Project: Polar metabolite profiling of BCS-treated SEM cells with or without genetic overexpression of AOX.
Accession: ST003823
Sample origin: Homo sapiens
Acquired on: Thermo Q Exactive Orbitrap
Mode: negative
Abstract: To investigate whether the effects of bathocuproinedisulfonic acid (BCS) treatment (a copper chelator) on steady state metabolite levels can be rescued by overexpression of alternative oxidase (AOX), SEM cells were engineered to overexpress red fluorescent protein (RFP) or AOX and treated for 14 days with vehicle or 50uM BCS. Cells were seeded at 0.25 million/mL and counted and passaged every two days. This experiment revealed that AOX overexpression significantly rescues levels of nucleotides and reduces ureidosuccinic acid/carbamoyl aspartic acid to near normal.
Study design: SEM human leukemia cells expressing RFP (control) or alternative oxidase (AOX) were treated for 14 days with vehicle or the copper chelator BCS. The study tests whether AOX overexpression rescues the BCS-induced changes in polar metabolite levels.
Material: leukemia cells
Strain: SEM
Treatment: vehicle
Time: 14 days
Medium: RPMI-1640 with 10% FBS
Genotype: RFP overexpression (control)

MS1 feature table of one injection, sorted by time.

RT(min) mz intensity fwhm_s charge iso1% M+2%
2.94 148.999 2.9e5 47 - - -
2.94 222.970 1.7e5 42 - - -
2.94 157.051 1.4e5 68 - - -
2.94 484.926 1.3e5 39 - - -
2.94 470.949 1.3e5 34 - - -
2.94 102.002 1.2e5 8 - - -
2.94 132.012 8.9e4 8 - - -
2.94 279.233 8.7e4 3 - - -
2.94 464.992 8.3e4 5 - - -
2.94 258.921 7.1e4 8 - - -
2.96 137.940 1.2e5 62 - - -
2.96 199.134 9.8e4 9 - - -
2.96 178.051 9.6e4 18 - - -
2.96 137.997 9.3e4 47 - - -
2.96 120.994 8.1e4 14 - - -
2.96 822.587 8.0e4 8 - - -
2.96 118.030 7.7e4 24 - - -
2.96 297.244 7.0e4 8 - - -
2.96 86.025 6.0e4 8 - - -
2.99 178.984 6.1e5 14 - - -
2.99 148.988 3.7e5 14 - - -
2.99 469.956 2.3e5 39 - - -
2.99 190.054 2.1e5 26 - - -
2.99 116.035 1.7e5 15 - - -
2.99 223.980 1.5e5 51 - - -
2.99 130.017 9.4e4 35 - - -
2.99 170.028 7.5e4 9 - - -
2.99 100.985 7.2e4 12 - - -
2.99 179.976 6.9e4 6 - - -
2.99 327.180 5.8e4 5 - - -
3.01 448.966 1.4e6 51 - - -
3.01 353.049 8.5e5 14 1 23 -
3.01 366.970 7.3e5 17 - - -
3.01 122.007 5.9e5 57 - - -
3.01 100.040 3.2e5 11 - - -
3.01 442.932 1.5e5 22 - - -
3.01 98.025 1.4e5 29 - - -
3.01 440.955 1.1e5 27 - - -
3.01 170.991 9.0e4 9 - - -
3.01 225.981 8.4e4 36 - - -
3.01 145.087 5.5e4 11 - - -
3.04 122.995 4.9e5 60 - - -
3.04 87.009 2.5e5 41 - - -
3.04 533.992 2.0e5 14 1 32 -
3.04 151.005 1.4e5 59 - - -
3.04 133.087 1.2e5 24 - - -
3.04 311.915 1.1e5 12 - - -
3.04 173.082 1.1e5 77 - - -
3.04 105.936 6.7e4 12 - - -
3.04 125.097 6.7e4 6 - - -
3.04 145.123 6.5e4 21 - - -
3.04 424.963 6.2e4 6 - - -
3.06 500.921 1.3e5 21 1 36 -
3.06 199.982 1.3e5 12 - - -
3.06 149.002 1.2e5 11 - - -
3.06 114.936 9.3e4 15 - - -
3.06 146.025 6.3e4 9 - - -
3.06 130.931 5.6e4 8 - - -
3.09 449.970 3.3e5 43 - - -
3.09 178.929 2.5e5 33 - - -
3.09 150.998 1.2e5 29 - - -
3.09 95.980 1.2e5 80 - - -
3.09 200.174 9.6e4 17 - - -
3.09 129.030 9.2e4 6 - - -
3.09 371.017 7.6e4 21 - - -
3.09 254.067 7.3e4 7 - - -
3.09 153.992 7.2e4 9 - - -
3.09 143.035 6.6e4 18 - - -
3.09 148.984 6.3e4 6 - - -
3.09 124.003 6.3e4 6 - - -
3.09 161.046 6.0e4 9 - - -
3.09 416.011 5.8e4 14 - - -
3.11 434.070 1.0e5 32 - - -
3.11 222.894 7.0e4 37 - - -
3.11 141.092 6.9e4 14 - - -
3.11 481.893 6.7e4 8 - - -
3.13 368.967 6.8e4 18 - - -
3.14 490.881 8.8e5 32 1 17 26
3.14 178.984 5.0e5 20 - - -
3.14 407.002 4.0e5 23 1 22 -
3.14 415.007 2.6e5 18 - - -
3.14 742.955 2.0e5 14 - - -
3.14 521.991 1.6e5 17 1 16 -
3.14 122.033 1.6e5 23 - - -
3.14 123.902 1.6e5 24 - - -
3.14 219.969 1.0e5 17 - - -
3.14 346.981 9.8e4 12 1 11 98
3.14 211.098 6.6e4 11 - - -
3.14 370.973 6.2e4 11 - - -
3.14 522.853 5.6e4 20 1 43 -
3.16 397.947 3.3e5 21 - - -
3.16 256.046 3.7e5 14 - - -
3.16 199.134 1.0e5 6 - - -
3.16 137.024 8.6e4 23 - - -
3.16 259.046 6.9e4 6 - - -
3.16 258.921 6.8e4 8 - - -
3.16 121.041 6.5e4 12 - - -
3.16 517.979 6.3e4 18 - - -
3.16 166.044 5.9e4 6 - - -
3.16 398.996 5.6e4 9 - - -
3.16 339.904 5.5e4 6 - - -
3.19 123.008 1.9e5 8 - - -
3.19 194.005 8.9e4 6 - - -
3.19 243.160 6.5e4 11 - - -
3.19 325.167 6.3e4 5 - - -
3.19 221.082 6.2e4 10 - - -
3.19 221.022 6.0e4 5 - - -
3.19 225.025 5.6e4 5 - - -
3.21 480.891 1.9e5 14 - - -
3.21 229.145 7.2e4 5 - - -
3.21 226.181 6.9e4 6 - - -
3.21 393.989 6.4e4 5 - - -
3.24 149.994 3.1e5 57 - - -
3.24 290.979 3.0e5 17 - - -
3.24 133.994 2.7e5 69 - - -
3.24 383.966 1.8e5 23 - - -
3.24 128.035 1.6e5 96 - - -
3.24 220.147 7.2e4 13 - - -
3.26 148.988 3.1e5 18 - - -
3.26 117.056 1.1e5 21 - - -
3.26 694.895 8.7e4 11 - - -
3.26 173.018 6.9e4 6 - - -
3.26 223.071 6.2e4 6 - - -
3.26 154.087 5.7e4 12 - - -
3.29 178.984 4.7e5 33 - - -
3.29 378.988 4.7e5 18 1 17 -
3.29 382.973 3.8e5 20 - - -
3.29 186.114 3.6e5 29 - - -
3.29 154.966 1.3e5 6 - - -
3.29 96.970 8.9e4 11 - - -
3.29 167.038 8.6e4 21 - - -
3.29 94.996 8.4e4 7 - - -
3.29 141.092 7.2e4 7 - - -
3.31 427.174 8.4e4 5 - - -
3.31 170.009 5.5e5 18 - - -
3.31 321.965 2.0e5 13 - - -
3.31 163.062 1.5e5 88 - - -
3.31 672.910 1.4e5 15 - - -
3.31 224.986 1.2e5 3 - - -
3.34 396.998 1.0e6 39 1 21 -
3.34 204.981 2.2e5 15 - - -
3.34 238.072 1.6e5 12 - - -
3.34 184.952 1.5e5 10 - - -
3.34 153.987 1.4e5 9 - - -
3.34 157.051 8.0e4 9 - - -
3.34 464.893 7.9e4 7 - - -
3.34 250.145 7.5e4 10 - - -
3.34 291.983 6.2e4 3 - - -
3.36 431.031 6.5e4 9 - - -
3.36 260.923 4.2e5 30 - - -
3.36 167.994 3.3e5 16 - - -
3.36 179.056 2.2e5 34 - - -
3.36 584.909 1.6e5 9 - - -
3.36 145.051 1.6e5 90 - - -
3.36 249.171 1.2e5 4 - - -
3.36 287.997 1.0e5 18 - - -
3.36 96.977 9.5e4 10 - - -
3.36 151.998 9.4e4 13 - - -
3.36 244.026 8.9e4 10 - - -
3.36 301.995 6.4e4 3 - - -
3.39 153.988 1.8e5 6 - - -
3.39 71.014 1.7e5 19 - - -
3.39 151.001 1.0e5 9 - - -
3.39 186.965 1.0e5 9 - - -
3.39 227.129 6.3e4 4 - - -
3.41 552.934 3.8e5 12 1 31 19
3.41 135.030 5.6e5 16 - - -
3.41 161.009 3.9e5 12 - - -
3.41 426.961 3.8e5 10 - - -
3.41 392.986 2.7e5 29 - - -
3.41 404.930 1.6e5 19 - - -
3.41 414.919 1.5e5 20 - - -
3.41 95.980 1.5e5 12 - - -
3.41 275.987 1.4e5 7 - - -
3.41 159.066 1.3e5 16 - - -
3.41 106.995 1.1e5 13 - - -
3.41 288.015 8.5e4 12 - - -
3.41 449.922 7.2e4 7 - - -
3.41 285.270 7.0e4 7 - - -
3.44 876.870 5.3e5 13 - - -
3.44 184.969 3.1e5 12 - - -
3.44 184.952 2.2e5 7 - - -
3.44 165.997 2.2e5 70 - - -
3.44 207.995 1.6e5 19 - - -
3.44 185.112 1.3e5 94 - - -
3.44 137.036 1.2e5 6 - - -
3.44 118.041 1.1e5 7 - - -
3.44 257.239 8.3e4 4 - - -
3.46 461.907 5.6e5 36 - - -
3.46 448.920 3.3e5 25 - - -
3.46 149.000 2.9e5 18 - - -
3.46 886.858 2.2e5 21 - - -
3.46 261.149 1.4e5 22 - - -
3.46 127.967 1.3e5 9 - - -
3.46 307.212 6.6e4 4 - - -
3.49 855.890 4.2e5 18 - - -
3.49 856.885 4.2e5 21 - - -
3.49 165.992 4.1e5 76 - - -
3.49 220.179 3.3e5 18 - - -
3.49 379.007 2.7e5 16 - - -
3.49 149.994 2.2e5 6 - - -
3.49 153.959 1.3e5 13 - - -
3.49 199.960 1.1e5 7 - - -
3.49 140.971 8.6e4 6 - - -
3.49 277.181 8.2e4 4 - - -
3.51 458.976 8.7e4 27 - - -
3.51 151.963 8.5e5 40 - - -
3.51 168.966 4.1e5 33 - - -
3.51 184.969 3.5e5 7 - - -
3.51 426.703 3.0e5 10 - - -
3.51 169.008 1.9e5 13 - - -
3.51 877.871 1.8e5 13 - - -
3.51 400.949 1.7e5 8 - - -
3.51 263.954 6.7e4 7 - - -
3.54 122.007 6.7e5 22 - - -
3.54 426.976 3.8e5 6 - - -
3.54 184.952 3.5e5 9 - - -
3.54 178.986 3.2e5 6 - - -
3.54 185.155 1.5e5 7 - - -
3.54 522.958 1.2e5 3 - - -
3.54 262.961 1.0e5 3 - - -
3.55 426.891 6.1e5 15 - - -
3.55 462.901 2.2e5 36 - - -
3.56 152.983 4.7e5 9 - - -
3.56 106.736 3.4e5 25 - - -
3.56 150.986 3.0e5 13 - - -
3.56 108.995 1.4e5 16 - - -
3.56 341.958 9.4e4 12 - - -
3.58 520.963 3.6e5 12 - - -
3.58 854.888 1.4e6 19 - - -
3.58 209.003 4.8e5 60 - - -
3.58 153.988 4.0e5 7 - - -
3.58 295.963 2.0e5 12 - - -
3.58 200.966 1.8e5 7 - - -
3.61 274.984 6.9e5 25 - - -
3.61 200.956 4.6e5 25 - - -
3.61 179.000 4.3e5 7 - - -
3.61 155.963 3.9e5 13 - - -
3.61 220.019 3.7e5 11 - - -
3.61 186.965 3.2e5 9 - - -
3.61 226.018 1.9e5 9 - - -
3.63 340.953 6.7e5 22 - - -
3.63 229.954 5.3e5 22 - - -
3.63 82.996 3.7e5 12 - - -
3.66 293.967 1.1e6 53 - - -
3.66 156.966 6.2e5 24 - - -
3.66 94.996 5.0e5 10 - - -
3.66 844.897 5.0e5 12 - - -
3.66 106.996 4.4e5 16 - - -
3.66 212.965 3.9e5 15 - - -
3.66 144.959 2.9e5 16 - - -
3.66 308.960 1.9e5 18 - - -
3.68 426.998 7.4e5 17 - - -
3.68 339.961 6.0e5 28 - - -
3.68 152.971 1.2e6 40 - - -
3.68 111.009 1.1e6 12 - - -
3.68 85.029 2.7e5 27 - - -
3.68 258.099 1.6e5 6 - - -
3.71 426.907 1.3e6 26 - - -
3.71 426.913 1.2e6 16 - - -
3.71 120.009 5.2e5 76 - - -
3.71 92.014 3.4e5 22 - - -
3.71 125.997 3.2e5 12 - - -
3.71 87.996 3.2e5 6 - - -
3.71 151.040 2.7e5 9 - - -
3.73 430.929 1.1e6 27 - - -
3.73 185.960 9.6e5 32 - - -
3.73 101.024 8.4e5 13 - - -
3.73 164.018 4.9e5 13 - - -
3.73 115.040 4.4e5 18 - - -
3.73 293.952 2.8e5 9 - - -
3.76 153.988 1.1e6 9 - - -
3.76 230.947 1.0e6 28 - - -
3.76 153.007 8.8e5 28 - - -
3.76 141.955 4.8e5 16 - - -
3.76 228.996 4.2e5 7 - - -
3.76 230.962 2.6e5 7 - - -
3.77 258.018 5.0e5 3 - - -
3.78 812.923 1.3e6 18 - - -
3.78 94.996 9.7e5 7 - - -
3.78 151.993 4.5e5 10 - - -
3.78 260.969 3.5e5 6 - - -
3.78 153.039 3.3e5 15 - - -
3.78 140.990 2.6e5 7 - - -
3.80 290.957 3.1e5 24 - - -
3.80 294.960 1.4e6 29 - - -
3.80 395.170 1.3e6 9 - - -
3.80 99.009 7.5e5 13 - - -
3.80 197.977 7.1e5 12 - - -
3.80 139.963 5.5e5 26 - - -
3.80 416.946 5.2e5 18 - - -
3.83 87.996 8.3e5 9 - - -
3.83 306.843 2.9e5 4 - - -
3.83 275.013 2.6e5 7 - - -
3.85 106.996 1.4e6 16 - - -
3.85 824.911 1.3e6 19 - - -
3.85 155.976 7.5e5 26 - - -
3.85 139.023 5.4e5 7 - - -
3.85 235.977 4.5e5 4 - - -
3.88 128.964 1.3e6 43 - - -
3.88 246.985 5.3e5 6 - - -
3.88 364.992 3.4e5 4 - - -
3.90 229.999 3.3e5 12 - - -
3.90 94.996 1.4e6 7 - - -
3.90 257.864 6.1e5 9 - - -
3.90 302.966 5.6e5 6 - - -
3.92 394.743 8.0e5 4 - - -
3.93 112.987 1.2e6 12 - - -
3.93 114.968 1.1e6 44 - - -
3.93 618.957 9.4e5 10 - - -
3.93 170.991 7.9e5 7 - - -
3.93 228.008 6.7e5 9 - - -
3.93 352.980 6.7e5 7 - - -
3.93 399.960 5.5e5 6 - - -
3.93 263.972 5.5e5 12 - - -
3.93 228.997 5.5e5 6 - - -
3.93 153.039 4.3e5 7 - - -
3.95 136.004 1.1e6 4 - - -
3.95 306.842 6.1e5 3 - - -
3.95 154.993 5.9e5 12 - - -
3.95 241.974 5.6e5 7 - - -
3.98 151.994 8.1e5 6 - - -
3.98 353.974 7.6e5 10 - - -
3.98 187.960 5.8e5 6 - - -
4.00 214.995 1.0e6 6 - - -
4.00 184.023 8.1e5 6 - - -
4.00 155.988 4.6e5 6 - - -
4.02 235.977 9.6e5 7 - - -
4.02 82.996 6.7e5 10 - - -
4.02 416.947 6.7e5 5 - - -
4.02 138.943 6.5e5 7 - - -
4.05 352.980 9.1e5 10 - - -
4.05 88.106 6.2e5 9 - - -
4.07 257.865 1.3e6 6 - - -
4.09 257.936 1.0e6 6 - - -
4.10 241.974 1.2e6 6 - - -
4.10 258.025 1.2e6 12 - - -
4.12 395.049 1.2e6 18 - - -
4.12 396.021 9.3e5 26 - - -
4.12 394.742 9.1e5 7 - - -
4.12 260.969 1.1e6 6 - - -
4.12 88.106 9.3e5 9 - - -
4.12 139.029 7.5e5 10 - - -
4.15 129.019 1.1e6 7 - - -
4.15 140.990 9.6e5 7 - - -
4.15 151.994 8.0e5 6 - - -
4.17 228.008 9.6e5 6 - - -
4.17 618.958 6.7e5 6 - - -
4.20 262.983 1.3e6 7 - - -
4.20 212.984 1.3e6 16 - - -
4.21 259.955 5.4e5 6 - - -
4.22 114.968 8.8e5 9 - - -
4.22 353.975 8.6e5 9 - - -
4.22 257.930 6.0e5 6 - - -
4.24 395.051 1.2e6 4 - - -
4.24 88.106 1.0e6 10 - - -
4.27 197.977 1.3e6 9 - - -
4.27 335.016 1.3e6 6 - - -
4.27 154.996 1.2e6 7 - - -
4.27 149.997 1.1e6 9 - - -
4.27 188.984 9.5e5 13 - - -
4.27 459.911 8.2e5 6 - - -
4.29 258.099 1.3e6 5 - - -
4.29 234.970 1.2e6 15 - - -
4.29 164.018 8.7e5 12 - - -
4.31 275.012 6.5e5 14 - - -
4.34 229.999 1.2e6 3 - - -
4.34 108.003 1.0e6 34 - - -
4.34 364.992 8.1e5 7 - - -
4.37 184.023 1.3e6 13 - - -
4.39 126.986 7.6e5 6 - - -
4.41 303.957 6.3e5 31 - - -
4.41 94.980 1.3e6 23 - - -
4.41 382.966 9.5e5 5 - - -
4.44 364.992 7.6e5 4 - - -
4.49 88.106 1.3e6 10 - - -
4.51 173.007 1.3e6 9 - - -
4.51 278.997 7.1e5 6 - - -
4.53 396.022 1.2e6 19 - - -
4.53 243.988 9.0e5 18 - - -
4.54 258.874 7.8e5 10 - - -
4.56 88.107 1.4e6 12 - - -
4.60 303.957 7.1e5 12 - - -
4.61 78.905 1.2e6 56 - - -
4.61 155.966 1.1e6 7 - - -
4.63 188.984 1.2e6 12 - - -
4.63 154.994 1.2e6 12 - - -
4.63 123.009 8.7e5 6 - - -
4.68 305.978 1.2e6 9 - - -
4.70 257.937 1.4e6 28 - - -
4.71 155.976 1.3e6 7 - - -
4.71 138.942 1.0e6 9 - - -
4.71 429.935 1.0e6 3 - - -
4.73 263.973 7.5e5 7 - - -
4.75 259.949 5.8e5 7 - - -
4.76 214.995 1.2e6 12 - - -
4.78 241.974 1.2e6 4 - - -
4.78 335.016 9.4e5 7 - - -
4.81 170.991 1.1e6 7 - - -
4.82 303.957 6.6e5 9 - - -
